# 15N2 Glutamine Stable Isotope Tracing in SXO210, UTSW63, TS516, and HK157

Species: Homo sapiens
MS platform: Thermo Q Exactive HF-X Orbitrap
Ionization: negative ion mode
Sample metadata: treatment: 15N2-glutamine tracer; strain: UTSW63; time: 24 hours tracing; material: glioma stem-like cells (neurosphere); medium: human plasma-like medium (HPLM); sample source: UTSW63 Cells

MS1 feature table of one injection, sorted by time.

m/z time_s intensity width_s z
286.912 632 1.4e5 53 -
169.098 632 3.4e4 72 -
235.953 634 1.5e5 63 -
233.924 634 6.6e4 81 -
213.989 634 6.2e4 18 -
80.012 634 3.6e4 84 -
217.029 635 2.7e5 95 -
140.986 635 4.3e4 11 -
378.879 635 3.8e4 34 -
538.860 635 3.4e4 103 -
137.003 636 2.3e5 59 -
292.891 636 9.4e4 75 -
141.047 636 4.9e4 75 -
112.004 636 3.8e4 20 -
154.947 637 6.5e5 12 -
99.006 637 5.4e5 11 -
173.957 637 3.0e5 96 -
85.999 637 4.9e4 23 -
116.928 638 6.1e5 16 -
236.918 638 1.0e5 159 -
254.961 639 9.1e4 171 -
234.921 639 5.8e4 53 -
172.915 639 4.2e4 34 -
270.935 639 3.6e4 25 -
154.966 639 3.4e4 16 -
136.999 641 5.9e5 53 -
232.924 641 4.7e5 82 -
232.979 641 2.5e5 98 -
220.944 641 2.5e5 169 -
313.931 641 9.5e4 34 -
204.913 641 8.1e4 98 -
209.934 641 6.0e4 59 -
262.955 643 2.3e5 242 -
344.958 643 1.1e5 133 -
141.020 643 4.1e4 16 -
197.010 643 3.5e4 19 -
298.931 643 3.3e4 63 -
573.063 643 3.2e4 11 -
174.954 644 1.7e5 98 -
318.921 644 8.4e4 140 -
328.984 644 7.8e4 151 -
116.972 645 1.7e5 140 -
180.005 645 6.2e4 33 -
119.059 645 5.3e4 63 -
154.947 647 6.7e5 21 -
288.909 647 6.7e4 33 -
362.906 647 4.8e4 52 -
440.883 647 4.1e4 46 -
158.970 648 1.1e5 353 -
302.890 648 8.0e4 111 -
504.943 648 8.0e4 13 -
520.916 648 4.6e4 12 -
276.943 648 4.3e4 25 -
233.978 648 3.4e4 94 -
113.061 648 3.4e4 39 -
251.961 649 8.9e4 13 -
564.951 649 7.3e4 15 -
542.899 649 4.5e4 15 -
526.925 649 4.5e4 14 -
482.961 650 3.3e5 14 1
220.887 650 1.1e5 154 -
442.935 650 3.8e4 97 -
191.019 651 6.2e5 5 -
402.994 651 9.3e4 13 -
101.042 651 3.4e4 30 -
204.970 652 1.4e5 171 -
278.928 652 7.7e4 138 -
281.972 652 7.4e4 12 -
400.924 654 5.6e4 36 -
156.944 654 5.0e4 70 -
305.023 654 3.8e4 47 -
172.953 654 3.8e4 21 -
87.045 655 6.7e5 54 -
216.036 655 6.9e4 95 -
368.976 655 4.0e4 22 -
456.857 655 3.9e4 76 -
73.018 655 3.6e4 39 -
191.017 656 6.5e4 11 -
190.970 656 5.4e4 14 -
141.020 656 4.5e4 14 -
154.950 656 3.2e4 48 -
155.947 657 7.1e4 105 -
191.068 657 6.2e4 13 -
138.985 657 4.1e4 8 -
310.978 657 3.9e4 14 -
223.028 657 3.3e4 61 -
72.009 657 3.2e4 57 -
481.977 658 5.8e4 15 -
238.910 658 3.7e4 57 -
111.008 659 3.3e5 13 -
294.993 659 8.2e4 14 -
213.001 659 5.1e4 9 -
295.004 659 4.8e4 11 -
273.010 659 4.1e4 13 -
550.861 659 3.8e4 11 -
154.965 661 1.7e5 9 -
119.031 661 4.5e4 19 -
168.999 661 3.6e4 20 -
173.009 662 3.5e5 9 -
129.019 662 2.0e5 13 -
94.993 662 1.2e5 46 -
85.029 663 1.2e5 15 -
292.946 663 4.7e4 38 -
154.947 664 5.7e5 6 -
178.972 664 7.3e4 63 -
242.051 664 5.6e4 43 -
119.059 664 4.0e4 20 -
143.021 664 3.4e4 104 -
94.982 664 3.4e4 9 -
168.948 665 4.7e4 62 -
172.915 665 3.9e4 84 -
281.480 665 3.4e4 13 -
192.955 666 3.3e4 104 -
239.871 668 4.8e5 5 -
96.969 668 4.4e5 246 -
141.020 669 4.6e4 18 -
174.962 669 4.6e4 53 -
248.057 669 3.8e4 83 -
227.021 669 3.7e4 36 -
178.903 669 3.4e4 62 -
175.024 669 3.2e4 8 -
161.894 670 1.4e5 11 -
286.068 670 9.9e4 8 -
242.872 671 6.4e5 11 -
236.870 671 6.2e5 12 -
162.893 671 3.7e5 11 -
160.892 671 2.7e5 11 -
156.894 671 2.4e5 11 -
159.893 671 2.3e5 11 -
304.078 671 2.0e5 9 -
164.895 671 1.7e5 8 -
316.847 671 1.4e5 11 -
315.848 671 1.3e5 11 -
314.847 671 9.1e4 12 -
320.850 671 9.0e4 11 -
326.060 671 7.2e4 11 -
241.870 671 6.7e4 11 -
317.848 671 6.7e4 12 -
204.904 671 4.5e4 7 -
235.871 671 4.5e4 11 -
243.872 671 4.1e4 11 -
318.848 672 1.9e5 12 -
158.893 672 1.2e5 11 -
312.849 672 1.2e5 13 -
242.867 673 5.0e4 9 -
135.045 673 3.5e4 84 -
318.864 673 3.4e4 57 -
368.919 676 5.8e4 86 -
231.016 676 3.7e4 14 -
360.932 677 6.6e4 135 -
280.957 677 4.2e4 60 -
374.919 678 4.2e4 76 -
87.020 678 3.3e4 23 -
194.957 679 4.0e4 9 -
384.893 682 5.5e4 68 -
181.009 683 3.0e5 331 -
118.969 683 6.0e4 135 -
141.048 683 5.7e4 75 -
360.989 683 4.2e4 42 -
116.959 684 6.5e4 186 -
155.038 684 3.4e4 12 -
161.959 685 1.6e5 12 -
116.905 686 6.6e4 6 -
194.854 686 5.7e4 21 -
188.970 688 1.3e5 14 -
178.934 688 4.5e4 11 -
271.472 688 3.8e4 19 -
131.071 688 3.2e4 9 -
261.036 689 3.5e4 128 -
310.902 690 5.8e4 6 -
154.947 691 5.8e5 152 -
137.003 691 4.8e5 49 -
521.983 691 1.1e5 20 -
142.996 691 5.7e4 247 -
119.011 691 4.4e4 34 -
286.973 692 7.7e4 133 -
116.905 692 7.7e4 7 -
194.855 692 7.1e4 7 -
321.037 692 3.8e4 20 -
433.015 692 3.5e4 132 -
301.483 692 3.3e4 18 -
178.972 693 6.1e4 21 -
622.991 695 5.1e4 11 -
579.027 696 3.6e5 13 1
601.009 696 6.7e4 13 -
402.994 696 6.5e4 12 -
638.965 696 4.5e4 11 -
168.949 697 3.5e4 7 -
289.009 698 9.2e4 11 -
194.856 698 5.6e4 8 -
616.982 698 4.5e4 11 -
96.977 698 4.5e4 18 -
140.986 698 4.5e4 13 -
194.911 698 3.8e4 8 -
209.030 698 3.8e4 23 -
224.849 699 4.9e4 12 -
94.993 700 1.9e5 39 -
116.025 700 1.4e5 15 -
155.037 700 3.9e4 53 -
73.041 700 3.6e4 83 -
246.981 702 2.1e5 242 -
89.014 702 4.7e4 16 -
159.031 702 4.5e4 20 -
367.052 702 3.3e4 69 -
87.045 703 6.6e5 7 -
85.999 703 4.0e4 59 -
302.947 704 1.1e5 135 -
338.988 704 5.7e4 13 -
384.951 704 4.8e4 121 -
146.046 704 3.3e4 39 -
194.900 705 4.8e4 36 -
164.035 705 3.9e4 23 -
213.085 707 5.6e4 18 -
121.004 707 4.1e4 89 -
410.987 707 4.0e4 61 -
98.967 709 4.5e4 105 -
131.082 710 1.1e5 19 -
133.004 710 5.0e4 22 -
237.091 710 4.3e4 44 -
87.045 711 6.0e5 6 -
99.006 711 5.3e5 33 -
140.985 711 5.7e4 48 -
119.036 711 4.6e4 20 -
101.042 711 3.9e4 76 -
282.957 711 3.5e4 75 -
270.942 711 3.4e4 89 -
112.004 711 3.4e4 29 -
372.878 711 3.4e4 11 -
194.901 712 5.8e4 34 -
119.010 712 5.8e4 50 -
149.994 712 4.2e4 76 -
146.966 713 5.3e4 42 -
76.970 714 1.0e5 7 -
162.960 714 3.9e4 101 -
318.864 714 3.6e4 13 -
119.059 716 5.4e4 57 -
141.048 716 5.4e4 57 -
99.009 716 5.2e4 14 -
96.977 716 3.6e4 7 -
155.037 716 3.2e4 44 -
143.991 717 5.9e4 109 -
169.030 717 4.6e4 46 -
141.020 717 3.5e4 18 -
202.026 717 3.4e4 20 -
137.003 718 6.4e5 8 -
139.938 718 3.2e4 6 -
223.020 719 1.0e5 246 -
140.986 719 5.8e4 16 -
94.030 719 3.3e4 19 -
87.020 719 3.2e4 27 -
494.865 720 4.3e4 56 -
99.926 721 1.2e5 15 -
263.012 721 5.9e4 89 -
426.961 721 4.3e4 25 -
164.994 721 4.2e4 43 -
131.071 721 3.4e4 62 -
168.949 723 3.8e4 14 -
285.989 723 3.4e4 39 -
136.015 724 6.3e5 11 -
116.921 724 3.6e4 42 -
192.911 725 6.1e5 20 -
286.916 725 8.9e4 104 -
119.011 727 4.4e4 16 -
141.020 727 3.7e4 8 -
73.041 727 3.5e4 50 -
137.035 727 3.5e4 26 -
155.037 727 3.4e4 71 -
172.970 728 2.3e5 61 -
290.893 728 3.7e4 40 -
116.905 730 2.7e5 18 -
181.015 730 1.2e5 74 -
116.924 730 1.0e5 7 -
316.890 730 8.0e4 25 -
194.897 730 5.9e4 7 -
178.903 730 4.2e4 50 -
135.045 730 4.2e4 14 -
350.860 731 3.3e5 32 1
114.980 731 1.0e5 336 -
224.851 731 8.7e4 35 -
236.887 731 7.9e4 19 -
428.837 731 5.3e4 30 -
96.977 731 4.4e4 33 -
148.015 731 3.5e4 21 -
273.883 732 5.4e5 35 1
274.880 732 1.9e5 30 -
278.981 732 1.8e5 29 -
270.888 732 1.6e5 32 -
216.853 732 1.2e5 14 -
294.831 732 6.8e4 8 -
217.853 732 3.3e4 12 -
118.927 733 3.6e5 28 -
135.894 733 9.6e4 19 -
138.910 733 8.0e4 25 -
158.939 733 5.6e4 8 -
115.920 733 5.4e4 36 -
156.921 733 4.2e4 15 -
450.832 733 4.1e4 14 -
171.066 733 3.9e4 94 -
176.983 733 3.2e4 9 -
221.082 733 3.2e4 9 -
194.957 734 2.3e5 29 -
99.926 734 1.7e5 22 -
194.901 734 1.3e5 25 -
176.895 734 9.9e4 28 -
224.849 734 7.3e4 7 -
157.994 734 4.8e4 48 -
132.900 734 4.1e4 26 -
332.862 734 4.0e4 18 -
85.999 734 4.0e4 15 -
195.956 734 3.4e4 36 -
136.891 735 2.0e5 23 -
194.901 735 9.9e4 20 -
220.913 735 6.5e4 19 -
73.018 735 4.0e4 36 -
160.935 735 3.7e4 12 -
315.893 735 3.3e4 22 -
76.970 737 1.5e5 81 -
194.856 737 1.3e5 34 -
116.931 737 1.3e5 15 -
241.217 737 5.1e4 8 -
187.097 737 3.7e4 68 -
116.936 738 4.7e4 33 -
194.891 738 3.8e4 37 -
594.825 738 3.3e4 35 -
194.921 738 3.2e4 20 -
116.926 739 1.2e5 15 -
141.048 739 5.0e4 21 -
168.949 739 4.0e4 16 -
193.911 739 3.9e4 39 -
239.871 739 3.2e4 11 -
197.903 740 6.8e4 26 -
194.913 740 5.4e4 20 -
194.890 740 3.9e4 47 -
116.905 741 1.9e5 9 1
105.019 741 4.6e4 177 -
368.976 741 3.9e4 99 -
94.030 741 3.6e4 8 -
101.042 741 3.6e4 35 -
116.952 742 2.1e5 29 -
119.036 744 4.6e4 11 -
174.962 744 3.6e4 131 -
140.986 745 4.8e4 9 -
101.080 745 4.0e4 58 -
132.982 745 3.8e4 68 -
236.992 745 3.3e4 61 -
112.937 746 9.6e4 8 -
345.015 746 3.7e4 51 -
538.860 746 3.4e4 14 -
119.011 746 3.4e4 9 -
114.056 746 3.2e4 65 -
203.021 749 3.1e5 92 1
116.071 749 4.0e4 32 -
141.020 749 3.7e4 11 -
144.030 749 3.5e4 8 -
99.020 749 3.3e4 67 -
162.960 751 3.2e4 14 -
193.026 752 4.0e4 22 -
159.066 752 3.7e4 69 -
176.010 753 2.4e5 103 -
418.901 755 3.8e4 142 -
141.020 755 3.4e4 26 -
194.957 757 7.4e4 22 -
237.871 757 4.4e4 75 -
118.004 757 3.4e4 9 -
176.994 758 3.6e4 22 -
312.911 758 3.5e4 119 -
550.861 759 5.6e4 21 -
120.035 759 3.5e4 27 -
234.921 759 3.2e4 67 -
99.006 760 5.2e5 27 -
141.013 761 4.1e4 56 -
285.989 761 3.3e4 122 -
137.034 762 3.9e4 22 -
194.901 764 6.2e4 18 -
126.905 764 3.5e4 12 -
159.527 766 7.8e4 9 -
401.982 766 6.7e4 11 -
157.050 766 3.9e4 76 -
113.061 766 3.8e4 18 -
204.005 767 3.3e5 15 1
160.015 767 2.5e5 16 1
110.024 767 2.4e5 9 -
358.018 767 1.7e5 11 -
364.026 767 1.2e5 11 -
146.046 767 3.9e4 122 -
342.044 768 3.4e5 11 1
240.051 768 2.9e5 9 1
386.008 768 6.5e4 8 -
284.041 768 5.2e4 12 -
196.061 768 4.5e4 11 -
378.933 768 3.5e4 27 -
259.920 768 3.3e4 115 -
111.008 769 1.4e5 114 -
380.000 769 1.1e5 11 -
434.928 769 5.8e4 129 -
119.037 769 4.8e4 13 -
361.007 769 4.1e4 23 -
216.051 769 3.8e4 9 -
483.985 769 3.5e4 9 -
499.959 771 3.6e4 6 -
